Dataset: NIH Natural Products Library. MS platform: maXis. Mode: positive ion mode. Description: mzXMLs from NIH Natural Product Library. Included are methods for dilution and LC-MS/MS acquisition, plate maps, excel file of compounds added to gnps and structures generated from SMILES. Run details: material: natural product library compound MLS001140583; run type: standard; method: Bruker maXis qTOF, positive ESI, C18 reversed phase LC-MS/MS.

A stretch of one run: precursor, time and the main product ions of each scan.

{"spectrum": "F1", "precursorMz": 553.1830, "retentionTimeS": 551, "mz_array": [120.957,129.987,161.104,171.151,174.910,194.114,197.968,212.035,226.941,230.106,267.088,298.341,302.879,312.304,413.233,426.865,470.343,507.922,518.332,519.361,527.233,527.930,532.075,550.632,551.315,551.332,551.386,551.628], "intensity_array": [21,27,25,25,25,23,22,21,34,27,23,51,23,25,27,22,26,28,32,23,25,34,30,68,34,23,40,100]}

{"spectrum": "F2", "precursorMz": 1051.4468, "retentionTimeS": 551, "mz_array": [158.960,163.013,196.828,200.948,226.949,232.892,241.153,242.921,243.933,309.181,341.167,362.916,365.279,376.996,413.253,424.295,454.296,477.722,508.524,510.856,537.104,537.307,537.390,538.394,539.389,540.402,578.854,718.789], "intensity_array": [6,7,5,5,6,5,4,4,4,4,4,4,4,5,9,4,5,5,4,5,5,4,100,35,24,10,6,4]}

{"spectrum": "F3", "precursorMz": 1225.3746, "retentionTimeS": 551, "mz_array": [106.950,122.924,147.077,158.958,226.950,240.959,243.924,329.682,409.143,410.156,411.142,430.911,469.342,479.512,515.884,577.330,578.333,579.326,579.541,580.330,581.323,581.389,639.834,696.705,709.378,710.375,711.386,712.384], "intensity_array": [5,4,5,7,8,12,6,5,21,7,9,5,4,5,5,100,35,58,4,21,8,4,5,6,15,13,12,10]}

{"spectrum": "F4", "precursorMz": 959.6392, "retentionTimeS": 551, "mz_array": [109.099,129.987,226.939,240.266,356.816,363.934,397.232,421.250,435.868,442.207,449.253,463.869,488.862,492.795,536.809,537.390,539.385,552.841,553.084,576.854,583.802,633.081,732.810,847.548,849.543,881.677,907.380,930.942], "intensity_array": [40,30,75,30,31,32,42,38,51,34,30,41,38,31,28,100,35,40,28,29,33,28,34,29,36,31,30,28]}

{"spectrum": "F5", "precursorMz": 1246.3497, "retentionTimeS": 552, "mz_array": [150.971,158.956,226.950,242.915,293.320,294.928,362.932,430.913,445.133,446.871,498.911,533.195,537.383,561.051,566.913,568.861,609.778,618.820,634.835,634.880,651.827,655.924,709.513,768.823,835.787,844.654,845.794,1110.694], "intensity_array": [47,47,100,43,32,52,30,53,33,43,45,35,46,39,33,37,34,34,39,32,45,32,31,42,32,36,47,36]}

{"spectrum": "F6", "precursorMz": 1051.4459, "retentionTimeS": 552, "mz_array": [130.100,158.967,226.946,240.927,298.933,301.129,362.929,364.861,366.261,369.200,372.915,386.793,430.923,445.326,507.133,510.847,532.300,535.349,536.874,537.391,537.586,538.391,539.261,539.390,602.820,608.393,797.669,1019.329], "intensity_array": [5,8,8,6,6,6,6,6,6,6,6,7,5,6,7,5,8,7,6,100,5,61,9,29,6,7,5,5]}

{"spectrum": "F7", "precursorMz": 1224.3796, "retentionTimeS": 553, "mz_array": [205.950,226.949,240.955,242.951,247.230,265.965,289.190,350.777,362.921,400.790,409.143,410.154,411.146,412.133,430.925,442.881,535.243,577.237,577.330,578.336,579.333,580.327,581.321,582.324,709.381,710.382,711.374,712.377], "intensity_array": [7,12,13,19,8,8,7,7,8,7,28,14,10,7,7,7,8,11,100,33,45,24,11,8,56,13,31,13]}

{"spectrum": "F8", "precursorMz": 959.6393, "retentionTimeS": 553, "mz_array": [149.075,158.965,174.939,190.928,226.939,226.959,250.108,294.012,306.900,308.880,310.842,345.905,375.892,417.167,442.864,499.885,504.846,538.388,551.718,641.558,647.110,673.178,677.481,745.798,757.837,785.011,810.554,955.797], "intensity_array": [29,30,35,34,51,100,27,27,28,27,25,32,31,33,25,31,31,27,34,35,34,27,27,30,27,42,27,29]}

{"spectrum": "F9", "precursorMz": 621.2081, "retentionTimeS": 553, "mz_array": [162.938,167.005,180.944,182.944,201.114,240.952,260.895,263.031,267.078,297.274,304.881,316.047,331.115,334.091,335.150,340.342,356.827,410.132,411.136,415.043,472.798,498.942,557.140,578.366,581.645,598.693,619.392,619.439], "intensity_array": [48,43,62,46,51,54,58,46,61,46,64,43,72,46,54,100,46,46,57,51,57,65,48,49,51,59,94,62]}

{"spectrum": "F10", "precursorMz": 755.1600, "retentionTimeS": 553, "mz_array": [158.966,208.945,252.084,301.021,331.143,333.060,340.113,387.203,402.186,449.143,463.243,506.200,632.445,654.317,655.304,679.310,694.353,695.339,696.351,697.333,709.391,710.378,711.375,712.380,713.376,713.439,714.385,714.445], "intensity_array": [4,2,3,3,3,3,3,3,2,2,2,3,3,3,3,2,9,18,9,2,3,33,100,57,9,6,8,3]}

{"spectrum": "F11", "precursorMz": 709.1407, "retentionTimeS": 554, "mz_array": [158.957,196.084,226.954,235.067,251.079,287.170,296.863,298.972,310.805,322.696,356.254,371.872,386.185,389.179,397.241,434.201,487.162,497.172,519.246,615.728,629.384,634.266,651.413,654.307,679.885,705.477,705.789,707.454], "intensity_array": [71,88,75,100,76,71,88,63,73,90,80,69,88,73,51,61,78,82,63,59,69,67,51,67,96,86,76,59]}

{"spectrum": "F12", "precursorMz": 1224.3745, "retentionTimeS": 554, "mz_array": [226.950,240.954,242.959,265.971,344.360,409.137,410.133,410.161,410.900,411.152,412.038,435.699,577.270,577.330,578.332,579.333,580.322,580.331,580.341,581.325,709.198,709.382,710.372,710.381,710.455,711.387,712.372,1030.931], "intensity_array": [10,16,6,6,7,15,8,6,6,16,6,5,8,100,37,28,15,7,15,8,6,24,10,13,6,9,11,6]}

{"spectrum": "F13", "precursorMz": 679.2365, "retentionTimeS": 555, "mz_array": [138.030,174.945,226.963,226.987,242.925,242.947,254.881,268.966,283.261,298.914,299.182,305.164,326.274,328.283,381.369,470.660,486.763,554.815,568.280,571.982,595.471,609.432,611.286,626.820,648.394,661.914,677.437,677.497], "intensity_array": [35,76,56,35,69,44,69,85,47,49,56,69,40,60,63,37,59,54,56,94,38,56,74,50,66,47,50,100]}

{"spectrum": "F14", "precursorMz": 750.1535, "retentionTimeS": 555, "mz_array": [147.117,209.132,253.086,269.090,331.141,333.063,335.065,387.209,472.160,505.177,521.216,629.399,631.421,632.428,637.292,653.317,655.318,656.319,693.346,694.349,695.351,696.353,709.378,709.553,710.383,711.379,712.387,713.394], "intensity_array": [3,2,3,3,3,3,3,5,2,2,2,2,3,3,4,7,4,3,19,9,10,6,100,2,53,48,28,3]}

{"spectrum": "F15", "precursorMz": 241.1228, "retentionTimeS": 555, "mz_array": [106.059,123.112,124.119,133.073,167.073,183.082,185.097,239.146], "intensity_array": [20,44,46,100,53,43,51,41]}

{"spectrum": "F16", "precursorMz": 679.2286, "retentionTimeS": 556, "mz_array": [123.121,135.004,158.962,202.866,207.078,226.954,232.126,240.144,242.925,252.874,297.282,326.842,346.887,353.225,371.166,390.055,458.716,499.149,554.806,555.749,559.170,587.697,609.388,611.016,629.544,677.471], "intensity_array": [54,44,100,39,59,42,71,61,46,46,49,34,46,67,10,38,44,46,38,47,25,30,46,54,6,29]}

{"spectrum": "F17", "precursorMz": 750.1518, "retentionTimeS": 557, "mz_array": [158.962,251.082,277.937,315.055,331.151,335.060,353.075,441.291,447.157,471.149,487.179,521.210,631.420,637.292,653.326,655.323,656.318,677.318,693.350,694.348,695.352,696.343,697.344,709.379,710.384,711.380,712.377,713.377], "intensity_array": [4,3,3,3,6,3,3,3,3,6,4,3,6,3,10,5,3,4,18,17,10,8,3,100,48,58,20,5]}

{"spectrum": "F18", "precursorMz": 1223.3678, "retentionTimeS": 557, "mz_array": [101.882,107.965,139.916,158.954,242.925,244.933,409.142,430.902,431.162,451.071,567.891,577.330,578.158,578.339,579.328,580.325,602.880,665.827,694.655,709.363,709.383,710.390,711.376,712.376,716.856,732.113,783.720,791.960], "intensity_array": [37,61,37,30,35,34,29,28,53,28,38,98,29,50,100,26,32,30,28,29,30,31,54,27,35,32,47,26]}

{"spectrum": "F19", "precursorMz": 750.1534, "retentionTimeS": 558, "mz_array": [291.348,317.054,331.146,333.071,335.066,353.081,387.201,471.157,487.196,489.156,518.040,574.245,631.450,638.307,653.312,654.316,656.331,693.349,694.346,695.346,696.338,696.362,709.377,710.385,711.374,711.471,712.378,713.391], "intensity_array": [5,5,6,5,6,7,5,5,5,9,5,5,9,7,8,7,6,45,16,35,6,6,100,54,46,6,20,15]}

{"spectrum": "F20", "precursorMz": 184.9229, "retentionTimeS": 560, "mz_array": [98.960,100.956,113.961,116.968,117.975,119.970,126.971,126.989,128.961,155.064,157.954,168.082,169.072,171.102,181.084], "intensity_array": [100,40,21,26,32,25,41,34,32,34,17,24,31,45,25]}

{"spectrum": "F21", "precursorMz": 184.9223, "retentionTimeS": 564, "mz_array": [97.969,97.991,98.870,98.962,100.934,101.947,101.965,113.969,114.964,115.960,116.973,117.971,118.967,119.972,126.969,128.839,130.947,137.957,146.135,148.959,153.965,156.049,158.954,171.086,174.905,182.977], "intensity_array": [23,36,10,68,24,29,34,26,31,32,100,28,26,19,49,19,19,17,17,11,26,25,24,21,27,27]}

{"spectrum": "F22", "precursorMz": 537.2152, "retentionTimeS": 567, "mz_array": [158.937,160.991,214.903,233.924,237.751,252.795,259.820,282.050,300.254,304.869,322.285,355.844,366.850,376.836,383.705,389.890,403.674,411.319,421.718,423.211,429.251,445.862,446.362,457.459,464.240,478.221,488.336,516.800], "intensity_array": [87,67,70,76,78,30,80,59,96,63,100,61,67,67,57,98,81,31,65,54,65,57,74,54,78,69,41,63]}

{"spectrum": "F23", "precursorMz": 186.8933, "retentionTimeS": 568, "mz_array": [98.963,99.975,100.958,116.971,118.965,126.967,130.952,131.974,140.883,141.960,145.093,149.981,150.913,160.103,168.930,185.105], "intensity_array": [35,31,38,43,100,30,33,22,33,39,36,31,25,31,27,38]}

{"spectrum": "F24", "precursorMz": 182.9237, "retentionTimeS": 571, "mz_array": [97.971,100.934,101.950,111.949,113.961,116.981,126.971,134.974,148.959], "intensity_array": [28,39,100,42,50,55,36,44,27]}

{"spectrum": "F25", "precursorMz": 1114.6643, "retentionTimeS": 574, "mz_array": [158.974,167.067,178.030,182.980,192.016,194.033,194.929,195.031,196.034,196.105,197.032,202.016,350.894,362.020,643.885,818.508,855.490,869.377,907.802,927.929], "intensity_array": [7,7,7,4,17,100,4,12,16,4,12,8,9,7,4,5,9,6,6,5]}

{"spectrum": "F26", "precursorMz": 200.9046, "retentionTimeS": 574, "mz_array": [101.947,107.955,113.963,114.955,116.924,116.978,119.961,123.946,123.981,128.914,128.955,129.976,130.970,131.971,135.944,136.949,139.982,168.922,172.110,173.107,174.135,183.095,183.910,198.936], "intensity_array": [53,43,44,38,59,45,42,26,40,41,100,59,53,43,51,53,20,34,52,49,37,43,51,42]}

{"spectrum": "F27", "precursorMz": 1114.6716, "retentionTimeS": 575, "mz_array": [123.988,149.024,170.051,177.009,192.022,193.957,194.035,194.767,195.038,195.958,196.030,227.175,282.146,695.992,714.629,770.679,777.440,788.573,867.581,889.526,903.518,904.362,920.927,925.971,995.157,1012.808,1028.960,1113.032], "intensity_array": [11,17,14,12,14,9,100,9,10,7,63,6,9,14,11,4,11,9,5,14,8,9,12,10,5,6,10,10]}

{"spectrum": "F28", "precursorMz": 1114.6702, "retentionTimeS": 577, "mz_array": [176.021,178.023,192.011,194.034,194.060,195.040,196.032,196.081,482.858,717.730,810.019,859.670,918.291,922.022,931.414,932.781,998.584,1019.866,1036.901,1053.967,1073.923], "intensity_array": [15,17,12,100,12,34,66,6,12,11,9,11,21,7,21,8,9,17,11,8,4]}

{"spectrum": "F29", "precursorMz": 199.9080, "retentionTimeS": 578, "mz_array": [96.963,100.108,101.954,112.950,113.959,114.959,117.941,122.960,128.946,129.983,130.972,131.973,132.968,138.964,145.950,148.970,150.962,165.018,168.940,174.984,184.099,187.095,189.860], "intensity_array": [29,55,34,32,47,42,41,37,100,44,45,33,31,62,16,38,52,42,29,51,56,47,36]}

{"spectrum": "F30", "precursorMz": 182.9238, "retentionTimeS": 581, "mz_array": [97.970,97.991,98.974,100.931,101.943,113.966,114.968,115.911,117.984,118.943,126.967,140.956,162.012], "intensity_array": [100,30,17,43,20,17,18,15,16,18,36,24,16]}

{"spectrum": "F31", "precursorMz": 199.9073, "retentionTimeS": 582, "mz_array": [101.953,106.948,106.989,112.966,114.958,115.982,116.978,117.932,119.961,120.951,122.951,128.948,129.948,131.971,135.947,135.963,138.947,138.965,147.926,149.978,156.950,158.966,161.084,174.987,177.174,196.117,198.126], "intensity_array": [43,43,16,33,19,47,38,100,49,93,41,71,35,43,36,34,40,53,40,46,48,65,54,52,14,59,36]}

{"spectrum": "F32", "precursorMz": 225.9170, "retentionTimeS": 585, "mz_array": [96.942,97.969,97.987,98.975,100.931,101.949,111.966,112.988,113.963,116.966,119.965,120.951,126.908,127.973,128.948,138.962,141.934,145.928,156.973,161.944,163.928,163.954,174.987,177.906,178.906,185.921,203.868], "intensity_array": [48,39,49,22,28,46,48,54,49,39,73,38,49,34,49,100,71,37,53,68,42,61,67,42,36,42,43]}

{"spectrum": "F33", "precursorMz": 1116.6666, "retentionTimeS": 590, "mz_array": [107.967,110.022,146.998,153.040,162.000,178.020,194.035,196.034,198.115,205.020,212.004,217.135,275.246,332.116,404.109,659.698,681.603,746.529,760.038,805.872,876.116,895.533,954.564,1004.776,1037.522], "intensity_array": [19,23,14,15,17,17,100,61,13,13,4,21,5,15,17,16,17,13,22,8,12,11,9,8,8]}

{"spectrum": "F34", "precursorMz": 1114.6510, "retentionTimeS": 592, "mz_array": [148.978,149.090,165.801,176.026,194.036,195.026,196.033,204.019,214.000,587.779,824.626,843.045,866.905,887.649,927.240,974.493,1022.972], "intensity_array": [18,8,17,56,100,10,35,24,24,23,15,12,15,17,22,20,8]}

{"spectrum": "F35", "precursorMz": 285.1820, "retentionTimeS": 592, "mz_array": [114.063,147.984,170.915,187.932,189.088,213.075,227.182,237.910,255.886,265.845,273.065], "intensity_array": [83,61,76,85,67,52,31,76,100,50,80]}

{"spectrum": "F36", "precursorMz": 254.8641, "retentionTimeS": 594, "mz_array": [130.997,132.899,133.912,142.067,149.910,165.907,167.910,178.919,180.052,180.921,183.911,189.935,198.926,204.184,208.949,219.930,223.127,234.948,236.954,237.895,240.762,241.083], "intensity_array": [33,18,36,49,49,100,38,31,49,27,84,30,33,48,24,40,30,38,35,43,5,10]}

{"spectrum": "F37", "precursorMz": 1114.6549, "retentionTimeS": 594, "mz_array": [129.942,174.009,176.018,176.058,192.022,194.036,196.031,197.035,433.298,672.461,685.731,686.622,755.618,776.950,816.445,839.363,868.934,874.787,885.539], "intensity_array": [12,23,30,8,21,100,52,24,27,3,8,30,13,12,23,15,32,9,24]}

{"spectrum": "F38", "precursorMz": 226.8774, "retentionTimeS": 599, "mz_array": [100.930,104.963,116.972,117.960,119.087,120.960,128.927,138.962,141.957,145.926,148.947,150.078,154.915,156.977,158.977,161.947,162.099,162.971,163.938,177.906,184.966,184.991,186.929,191.925,203.933,206.105,224.941], "intensity_array": [21,33,40,46,34,45,9,40,38,47,50,21,42,46,55,39,39,21,100,59,58,47,18,34,37,20,35]}
